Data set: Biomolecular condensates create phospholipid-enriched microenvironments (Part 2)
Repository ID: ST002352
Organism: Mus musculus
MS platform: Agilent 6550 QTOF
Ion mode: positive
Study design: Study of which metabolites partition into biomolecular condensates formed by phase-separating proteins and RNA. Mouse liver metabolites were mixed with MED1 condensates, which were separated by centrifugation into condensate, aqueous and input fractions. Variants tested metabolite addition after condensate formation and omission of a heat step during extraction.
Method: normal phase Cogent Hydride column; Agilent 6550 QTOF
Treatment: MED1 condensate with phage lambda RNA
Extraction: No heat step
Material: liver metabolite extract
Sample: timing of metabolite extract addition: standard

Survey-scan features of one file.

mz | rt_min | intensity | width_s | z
201.1 | 1.99 | 1.2e5 | 72 | -
299.3 | 1.99 | 5.4e4 | 44 | -
283.3 | 1.99 | 4.6e4 | 47 | -
419.1 | 1.99 | 4.2e4 | 37 | -
241.2 | 2.04 | 6.6e4 | 21 | -
341.3 | 2.04 | 4.4e4 | 57 | -
257.2 | 2.04 | 4.2e4 | 49 | -
241.2 | 2.05 | 5.3e4 | 45 | 1
271.2 | 2.07 | 4.5e4 | 122 | -
269.2 | 2.09 | 7.2e4 | 107 | -
255.2 | 2.09 | 6.6e4 | 109 | -
313.3 | 2.09 | 6.1e4 | 55 | -
285.2 | 2.09 | 5.4e4 | 50 | -
297.2 | 2.09 | 5.3e4 | 47 | -
297.3 | 2.09 | 5.1e4 | 46 | -
327.3 | 2.09 | 4.8e4 | 45 | -
283.2 | 2.09 | 4.7e4 | 46 | -
213.2 | 2.09 | 4.3e4 | 25 | -
301.2 | 2.09 | 4.0e4 | 40 | -
315.3 | 2.09 | 3.7e4 | 21 | -
308.2 | 2.09 | 3.7e4 | 15 | -
325.3 | 2.09 | 3.4e4 | 108 | -
327.3 | 2.09 | 3.3e4 | 118 | -
227.2 | 2.10 | 5.7e4 | 107 | -
415.2 | 2.14 | 8.3e4 | 44 | -
609.1 | 2.14 | 6.7e4 | 101 | -
311.3 | 2.15 | 3.6e4 | 121 | -
255.2 | 2.17 | 5.6e4 | 45 | -
146.1 | 2.22 | 3.9e4 | 14 | -
113.0 | 2.29 | 3.5e4 | 12 | -
212.2 | 2.32 | 5.3e4 | 41 | -
250.1 | 2.40 | 1.1e6 | 23 | 1
230.2 | 2.40 | 5.3e4 | 51 | -
537.3 | 2.57 | 9.1e4 | 19 | 1
123.1 | 2.65 | 1.1e7 | 19 | 1
373.0 | 2.65 | 1.5e5 | 16 | -
759.4 | 2.65 | 4.2e4 | 20 | 1
298.1 | 2.75 | 2.4e5 | 26 | -
213.2 | 2.80 | 4.3e4 | 103 | -
213.1 | 2.80 | 4.2e4 | 70 | -
243.2 | 2.81 | 3.3e4 | 70 | -
299.3 | 2.88 | 5.0e4 | 73 | -
158.1 | 2.90 | 5.4e4 | 13 | -
176.1 | 2.93 | 7.8e4 | 11 | -
61.0 | 3.08 | 2.7e5 | 20 | -
195.1 | 3.10 | 8.8e4 | 17 | -
638.1 | 3.10 | 6.9e4 | 128 | 1
901.2 | 3.16 | 7.3e4 | 112 | 1
931.2 | 3.24 | 3.6e4 | 88 | -
266.1 | 3.29 | 3.3e4 | 12 | -
139.1 | 3.38 | 4.2e4 | 21 | -
930.2 | 3.41 | 9.3e4 | 60 | -
89.1 | 3.43 | 1.9e5 | 69 | -
153.0 | 3.54 | 4.1e4 | 20 | -
269.2 | 3.56 | 4.6e4 | 24 | -
137.0 | 3.72 | 1.6e6 | 20 | 1
269.1 | 3.72 | 3.6e5 | 23 | 1
239.2 | 3.72 | 7.7e4 | 17 | -
906.2 | 3.72 | 4.1e4 | 18 | -
537.2 | 3.74 | 1.7e5 | 15 | 1
159.1 | 3.79 | 3.6e4 | 63 | -
187.1 | 3.84 | 3.9e4 | 55 | -
189.1 | 3.87 | 1.4e5 | 116 | -
268.1 | 3.97 | 4.2e5 | 17 | -
192.1 | 3.97 | 7.1e4 | 23 | -
346.1 | 3.97 | 6.8e4 | 23 | -
294.1 | 4.07 | 4.7e6 | 292 | -
160.1 | 4.07 | 3.5e5 | 286 | 1
346.0 | 4.07 | 1.4e5 | 34 | -
296.1 | 4.07 | 8.0e4 | 293 | -
153.1 | 4.09 | 9.1e4 | 17 | -
251.0 | 4.09 | 8.9e4 | 23 | -
317.1 | 4.09 | 8.4e4 | 37 | -
293.1 | 4.14 | 2.4e7 | 454 | -
295.1 | 4.15 | 7.8e5 | 289 | -
300.2 | 4.43 | 4.3e4 | 19 | -
235.1 | 4.57 | 1.2e5 | 139 | -
284.1 | 4.58 | 4.1e4 | 23 | -
638.1 | 4.68 | 5.4e4 | 55 | -
227.2 | 4.77 | 4.0e4 | 26 | -
415.2 | 4.78 | 3.7e4 | 58 | -
901.2 | 4.80 | 4.3e4 | 38 | -
61.0 | 4.87 | 3.4e4 | 42 | -
930.2 | 4.93 | 9.1e4 | 39 | 1
332.1 | 4.93 | 3.4e4 | 51 | -
288.1 | 5.26 | 9.9e5 | 16 | 1
575.1 | 5.26 | 2.5e5 | 13 | 1
862.2 | 5.26 | 4.9e4 | 9 | -
867.2 | 5.28 | 2.8e5 | 18 | 1
1154.3 | 5.28 | 8.7e4 | 15 | 1
270.1 | 5.28 | 8.7e4 | 17 | -
344.2 | 5.33 | 5.8e4 | 18 | -
136.1 | 5.36 | 1.4e5 | 15 | -
925.2 | 5.39 | 4.0e4 | 51 | -
59.1 | 5.71 | 4.5e4 | 109 | -
388.3 | 5.99 | 6.1e4 | 15 | -
638.1 | 6.02 | 5.1e4 | 75 | -
931.2 | 6.24 | 5.1e4 | 69 | -
930.2 | 6.30 | 1.3e5 | 69 | -
129.1 | 6.37 | 3.7e4 | 212 | -
159.1 | 6.39 | 1.1e5 | 162 | -
460.1 | 6.42 | 3.7e4 | 6 | -
432.3 | 6.54 | 4.3e4 | 10 | -
960.2 | 6.65 | 9.8e4 | 17 | -
1085.2 | 6.65 | 9.2e4 | 14 | 1
126.0 | 6.67 | 1.3e6 | 11 | 1
668.1 | 6.67 | 3.3e5 | 11 | 1
251.0 | 6.67 | 1.1e5 | 9 | -
793.2 | 6.67 | 4.2e4 | 8 | -
1210.3 | 6.68 | 6.8e4 | 11 | 1
961.2 | 6.70 | 3.4e4 | 12 | -
835.2 | 6.74 | 1.4e5 | 20 | 1
143.1 | 6.97 | 1.4e5 | 141 | -
930.2 | 7.07 | 6.5e4 | 46 | -
284.1 | 7.08 | 3.5e4 | 11 | -
173.1 | 7.13 | 4.4e4 | 156 | -
580.2 | 7.46 | 5.2e4 | 26 | -
921.2 | 7.54 | 2.0e5 | 10 | 1
317.1 | 7.54 | 8.3e4 | 10 | -
901.2 | 7.54 | 7.3e4 | 14 | -
609.1 | 7.54 | 5.9e4 | 12 | -
351.2 | 7.73 | 5.1e4 | 147 | -
247.1 | 7.84 | 1.1e5 | 132 | -
233.1 | 7.88 | 5.9e4 | 102 | -
189.1 | 7.93 | 2.7e5 | 145 | -
205.1 | 7.99 | 4.7e4 | 6 | -
188.1 | 7.99 | 4.5e4 | 6 | -
900.2 | 8.06 | 1.1e5 | 19 | 1
859.2 | 8.17 | 4.8e4 | 25 | -
608.1 | 8.19 | 3.7e4 | 18 | -
166.1 | 8.21 | 4.5e5 | 7 | 1
120.1 | 8.21 | 1.3e5 | 8 | -
405.0 | 8.21 | 4.6e4 | 28 | -
182.1 | 8.32 | 2.4e5 | 9 | -
165.1 | 8.32 | 3.7e4 | 6 | -
187.1 | 8.34 | 1.7e5 | 164 | -
574.1 | 8.39 | 2.4e5 | 15 | 1
176.1 | 8.49 | 3.5e5 | 11 | -
190.1 | 8.49 | 2.2e5 | 11 | -
284.1 | 8.49 | 1.4e5 | 11 | -
130.1 | 8.49 | 6.5e4 | 11 | -
102.1 | 8.49 | 5.2e4 | 17 | -
194.1 | 8.51 | 1.8e5 | 11 | -
294.2 | 8.52 | 2.2e5 | 12 | -
350.1 | 8.54 | 1.2e5 | 8 | -
276.1 | 8.54 | 4.3e4 | 24 | -
666.1 | 8.55 | 1.6e5 | 21 | 1
321.1 | 8.57 | 7.2e4 | 27 | -
150.1 | 8.59 | 2.9e5 | 9 | -
133.0 | 8.59 | 5.1e4 | 7 | -
132.1 | 8.60 | 2.0e6 | 8 | 1
235.1 | 8.70 | 1.9e5 | 38 | -
332.1 | 8.70 | 4.8e4 | 48 | -
315.1 | 8.75 | 4.2e5 | 50 | 1
331.1 | 8.77 | 3.9e5 | 49 | -
371.3 | 8.79 | 4.7e4 | 9 | -
274.1 | 8.80 | 1.4e5 | 10 | -
333.1 | 8.80 | 3.6e4 | 42 | -
132.1 | 8.82 | 1.9e6 | 8 | 1
86.1 | 8.82 | 4.8e5 | 9 | 1
382.1 | 8.82 | 4.0e4 | 6 | -
322.1 | 8.82 | 3.8e4 | 8 | -
832.6 | 8.84 | 9.6e4 | 10 | 1
834.6 | 8.84 | 7.9e4 | 10 | 1
192.1 | 8.84 | 4.2e4 | 10 | -
178.1 | 8.85 | 2.6e5 | 11 | -
162.1 | 8.85 | 1.9e5 | 9 | -
252.1 | 8.85 | 9.3e4 | 7 | -
830.6 | 8.85 | 4.0e4 | 10 | -
810.6 | 8.88 | 1.7e5 | 10 | 1
888.6 | 8.88 | 3.6e4 | 9 | -
806.6 | 8.90 | 6.7e5 | 8 | 1
884.5 | 8.90 | 1.3e5 | 8 | 1
804.6 | 8.92 | 5.1e4 | 10 | 1
470.1 | 8.94 | 5.4e4 | 6 | -
782.6 | 8.95 | 6.4e5 | 9 | 1
780.6 | 8.97 | 1.7e5 | 9 | 1
860.5 | 8.97 | 1.3e5 | 9 | 1
858.5 | 8.97 | 3.4e4 | 7 | -
343.3 | 8.98 | 9.6e4 | 8 | -
309.1 | 9.00 | 9.9e5 | 6 | 1
291.1 | 9.00 | 3.7e4 | 4 | -
784.6 | 9.05 | 2.8e5 | 11 | 1
786.6 | 9.05 | 2.4e5 | 10 | 1
862.6 | 9.05 | 6.3e4 | 12 | 1
864.6 | 9.05 | 5.4e4 | 10 | 1
206.1 | 9.05 | 3.7e4 | 10 | -
306.1 | 9.05 | 3.6e4 | 21 | -
560.1 | 9.08 | 2.1e5 | 19 | 1
380.1 | 9.08 | 1.0e5 | 7 | -
131.0 | 9.10 | 7.4e4 | 13 | -
233.1 | 9.10 | 6.1e4 | 13 | -
264.1 | 9.12 | 1.2e6 | 12 | 1
758.6 | 9.12 | 1.1e6 | 9 | 1
836.5 | 9.12 | 2.1e5 | 9 | 1
234.1 | 9.12 | 1.4e5 | 13 | -
756.6 | 9.12 | 1.2e5 | 10 | 1
302.0 | 9.12 | 5.6e4 | 13 | -
190.1 | 9.13 | 2.3e5 | 8 | -
130.1 | 9.13 | 9.3e4 | 8 | -
280.1 | 9.15 | 2.3e5 | 18 | 1
148.1 | 9.15 | 1.5e5 | 9 | -
262.1 | 9.15 | 1.1e5 | 18 | -
631.1 | 9.15 | 4.3e4 | 11 | -
282.1 | 9.18 | 7.5e4 | 21 | -
732.6 | 9.18 | 5.3e4 | 8 | 1
134.0 | 9.22 | 3.2e5 | 9 | -
88.0 | 9.22 | 8.8e4 | 9 | -
180.1 | 9.22 | 7.5e4 | 8 | -
148.1 | 9.22 | 5.6e4 | 8 | -
734.6 | 9.22 | 3.9e4 | 9 | -
272.1 | 9.23 | 4.7e4 | 6 | -
317.1 | 9.23 | 4.2e4 | 88 | -
332.1 | 9.25 | 4.1e4 | 5 | -
205.1 | 9.27 | 6.0e4 | 11 | -
59.1 | 9.27 | 5.1e4 | 104 | -
118.1 | 9.28 | 2.5e6 | 9 | 1
131.1 | 9.28 | 6.6e4 | 38 | -
532.3 | 9.28 | 3.6e4 | 11 | -
754.4 | 9.28 | 3.5e4 | 9 | -
360.2 | 9.28 | 3.3e4 | 10 | -
72.1 | 9.30 | 3.6e5 | 10 | 1
348.1 | 9.30 | 2.1e5 | 6 | 1
231.1 | 9.30 | 9.0e4 | 8 | -
368.1 | 9.30 | 8.7e4 | 8 | -
187.1 | 9.33 | 1.4e5 | 17 | -
359.0 | 9.33 | 5.2e4 | 8 | -
174.1 | 9.33 | 3.6e4 | 13 | -
251.1 | 9.35 | 2.3e5 | 7 | 1
355.0 | 9.35 | 1.4e5 | 8 | -
357.0 | 9.35 | 8.3e4 | 8 | 1
378.1 | 9.35 | 7.4e4 | 9 | -
321.1 | 9.40 | 1.1e5 | 19 | 1
470.1 | 9.41 | 1.4e6 | 10 | 1
220.1 | 9.41 | 4.5e5 | 13 | 1
114.1 | 9.41 | 4.2e5 | 8 | 1
310.1 | 9.41 | 2.7e5 | 16 | 1
292.1 | 9.43 | 7.0e4 | 20 | -
206.1 | 9.43 | 3.5e4 | 6 | -
351.0 | 9.45 | 2.6e5 | 15 | 1
349.0 | 9.46 | 6.2e5 | 15 | 1
261.1 | 9.46 | 9.1e4 | 8 | -
697.0 | 9.46 | 6.5e4 | 15 | 1
699.0 | 9.46 | 5.3e4 | 14 | 1
641.1 | 9.48 | 4.5e4 | 18 | -
372.1 | 9.48 | 3.8e4 | 18 | -
371.1 | 9.53 | 2.2e5 | 17 | -
89.1 | 9.55 | 6.6e4 | 65 | -
224.1 | 9.55 | 4.2e4 | 105 | -
159.1 | 9.56 | 4.4e4 | 11 | -
147.1 | 9.56 | 3.7e4 | 18 | -
366.1 | 9.58 | 9.9e4 | 6 | -
176.1 | 9.60 | 3.5e4 | 55 | -
120.1 | 9.63 | 1.1e6 | 7 | 1
102.1 | 9.63 | 1.5e5 | 7 | -
74.1 | 9.63 | 7.0e4 | 6 | -
134.1 | 9.63 | 3.8e4 | 7 | -
213.1 | 9.65 | 5.5e4 | 6 | -
385.1 | 9.70 | 2.6e5 | 21 | 1
104.1 | 9.70 | 3.3e4 | 7 | -
307.1 | 9.71 | 2.3e7 | 22 | 1
174.1 | 9.71 | 1.6e5 | 19 | -
350.1 | 9.71 | 3.5e4 | 5 | -
656.1 | 9.71 | 3.4e4 | 4 | -
346.0 | 9.73 | 5.5e4 | 14 | -
291.1 | 9.74 | 2.5e5 | 16 | -
261.1 | 9.74 | 6.8e4 | 18 | -
365.2 | 9.74 | 5.3e4 | 8 | -
345.1 | 9.78 | 5.4e5 | 10 | 1
615.2 | 9.78 | 2.6e5 | 7 | 1
308.1 | 9.79 | 8.7e6 | 9 | 1
329.1 | 9.79 | 9.0e5 | 13 | 1
179.0 | 9.79 | 4.7e4 | 7 | -
322.1 | 9.79 | 4.0e4 | 5 | -
386.1 | 9.84 | 3.7e4 | 13 | -
210.1 | 9.88 | 3.5e5 | 8 | 1
263.1 | 9.88 | 1.3e5 | 10 | -
118.1 | 9.88 | 6.4e4 | 20 | -
290.3 | 9.89 | 1.6e5 | 18 | -
259.1 | 9.91 | 4.2e4 | 5 | -
205.1 | 9.93 | 2.2e5 | 8 | -
102.1 | 9.93 | 6.6e4 | 7 | -
148.1 | 9.94 | 2.0e6 | 7 | 1
130.1 | 9.94 | 2.7e5 | 7 | -
315.1 | 9.94 | 2.4e5 | 8 | 1
331.1 | 9.94 | 2.1e5 | 8 | 1
84.0 | 9.94 | 1.1e5 | 7 | -
293.1 | 9.96 | 9.6e6 | 8 | -
295.1 | 9.96 | 1.8e5 | 8 | -
371.1 | 9.96 | 7.1e4 | 8 | -
306.1 | 9.98 | 4.0e4 | 6 | -
249.1 | 9.99 | 3.6e5 | 10 | 1
176.1 | 9.99 | 6.7e4 | 6 | -
106.0 | 9.99 | 4.1e4 | 6 | -
330.1 | 10.03 | 2.1e5 | 13 | -
203.1 | 10.03 | 8.8e4 | 10 | -
370.1 | 10.04 | 1.3e5 | 14 | -
292.1 | 10.08 | 2.2e7 | 14 | -
159.1 | 10.08 | 1.0e5 | 15 | -
246.1 | 10.08 | 8.6e4 | 13 | -
349.1 | 10.09 | 4.9e5 | 5 | 1
188.1 | 10.09 | 1.7e5 | 12 | -
186.1 | 10.09 | 6.6e4 | 11 | -
314.1 | 10.11 | 3.1e5 | 15 | -
350.1 | 10.13 | 7.6e4 | 10 | -
703.6 | 10.13 | 3.9e4 | 8 | -
90.1 | 10.16 | 6.5e5 | 8 | 1
217.1 | 10.16 | 4.5e5 | 6 | 1
44.0 | 10.16 | 2.0e5 | 7 | -
636.1 | 10.16 | 1.2e5 | 7 | -
234.1 | 10.16 | 1.0e5 | 13 | -
345.1 | 10.16 | 3.3e4 | 6 | -
637.1 | 10.18 | 1.4e5 | 7 | -
345.0 | 10.18 | 8.5e4 | 7 | -
118.1 | 10.18 | 5.2e4 | 12 | -
346.0 | 10.19 | 2.4e5 | 7 | 1
252.1 | 10.19 | 4.5e4 | 8 | -
638.1 | 10.22 | 1.6e5 | 8 | 1
127.1 | 10.29 | 3.9e5 | 7 | -
143.1 | 10.31 | 7.5e4 | 34 | -
568.3 | 10.31 | 4.9e4 | 7 | -
544.3 | 10.36 | 6.9e4 | 8 | -
315.1 | 10.39 | 2.4e5 | 6 | 1
607.2 | 10.41 | 6.2e5 | 6 | 1
899.2 | 10.41 | 7.2e4 | 6 | -
147.1 | 10.46 | 5.7e5 | 10 | 1
130.0 | 10.46 | 2.3e5 | 11 | -
84.0 | 10.46 | 3.3e4 | 5 | -
385.1 | 10.51 | 4.1e4 | 14 | -
233.1 | 10.52 | 6.1e4 | 33 | -
664.1 | 10.54 | 4.7e5 | 8 | 1
520.3 | 10.54 | 1.6e5 | 7 | 1
332.6 | 10.54 | 1.1e5 | 7 | -
189.1 | 10.57 | 2.3e5 | 32 | -
568.3 | 10.57 | 1.2e5 | 8 | 1
187.1 | 10.59 | 1.0e5 | 16 | -
162.1 | 10.59 | 6.7e4 | 10 | -
217.1 | 10.59 | 5.7e4 | 10 | -
307.1 | 10.61 | 4.1e6 | 13 | 1
371.1 | 10.62 | 1.5e5 | 19 | -
118.1 | 10.62 | 4.3e4 | 12 | -
222.1 | 10.62 | 3.8e4 | 11 | -
544.3 | 10.64 | 1.5e5 | 8 | 1
426.4 | 10.64 | 5.8e4 | 7 | -
524.4 | 10.65 | 5.5e5 | 8 | 1
235.1 | 10.65 | 1.8e5 | 12 | -
180.1 | 10.65 | 8.2e4 | 8 | -
602.3 | 10.65 | 6.7e4 | 6 | -
159.1 | 10.65 | 4.2e4 | 15 | -
351.2 | 10.65 | 3.4e4 | 33 | -
198.1 | 10.67 | 8.7e4 | 6 | -
522.4 | 10.71 | 1.8e5 | 8 | 1
230.1 | 10.72 | 4.9e5 | 8 | 1
234.1 | 10.72 | 2.8e5 | 9 | -
247.1 | 10.75 | 1.1e5 | 73 | -
520.3 | 10.77 | 1.3e5 | 9 | 1
496.3 | 10.82 | 3.4e5 | 9 | 1
624.1 | 10.87 | 4.5e4 | 13 | -
116.1 | 10.89 | 1.0e5 | 9 | -
916.2 | 10.89 | 4.5e4 | 13 | -
293.2 | 10.90 | 2.0e6 | 19 | -
274.3 | 10.94 | 8.3e4 | 6 | -
293.1 | 11.00 | 2.4e7 | 85 | 1
160.1 | 11.02 | 4.5e5 | 68 | -
161.1 | 11.07 | 3.4e4 | 22 | -
915.2 | 11.09 | 1.9e5 | 6 | 1
623.1 | 11.10 | 3.5e5 | 9 | 1
331.0 | 11.10 | 1.6e5 | 26 | -
857.2 | 11.12 | 8.8e4 | 6 | -
235.1 | 11.13 | 8.2e6 | 8 | 1
130.2 | 11.13 | 3.6e4 | 6 | -
217.1 | 11.15 | 5.8e4 | 10 | -
185.2 | 11.18 | 6.6e4 | 8 | -
153.1 | 11.18 | 3.9e4 | 7 | -
173.0 | 11.18 | 3.7e4 | 6 | -
132.1 | 11.20 | 1.6e6 | 7 | 1
316.2 | 11.20 | 3.8e4 | 4 | -
222.1 | 11.23 | 3.6e4 | 25 | -
348.1 | 11.27 | 7.7e5 | 9 | 1
139.1 | 11.27 | 1.2e5 | 11 | -
191.1 | 11.27 | 3.5e4 | 5 | -
141.1 | 11.28 | 4.9e4 | 6 | -
235.2 | 11.32 | 6.0e5 | 11 | 1
104.1 | 11.32 | 3.5e5 | 9 | -
189.1 | 11.32 | 1.9e5 | 27 | -
254.2 | 11.32 | 6.8e4 | 9 | -
143.1 | 11.32 | 6.7e4 | 28 | -
171.1 | 11.32 | 6.5e4 | 12 | -
307.1 | 11.33 | 2.3e6 | 25 | 1
292.1 | 11.33 | 2.9e5 | 29 | -
233.1 | 11.33 | 5.4e4 | 27 | -
145.1 | 11.35 | 3.6e4 | 8 | -
159.1 | 11.35 | 3.3e4 | 22 | -
125.1 | 11.37 | 5.9e4 | 11 | -
249.1 | 11.40 | 1.1e6 | 8 | 1
240.2 | 11.40 | 7.9e4 | 9 | -
187.1 | 11.43 | 5.7e6 | 10 | 1
210.1 | 11.47 | 2.4e5 | 8 | 1
125.1 | 11.47 | 1.5e5 | 7 | -
127.1 | 11.47 | 6.3e4 | 9 | -
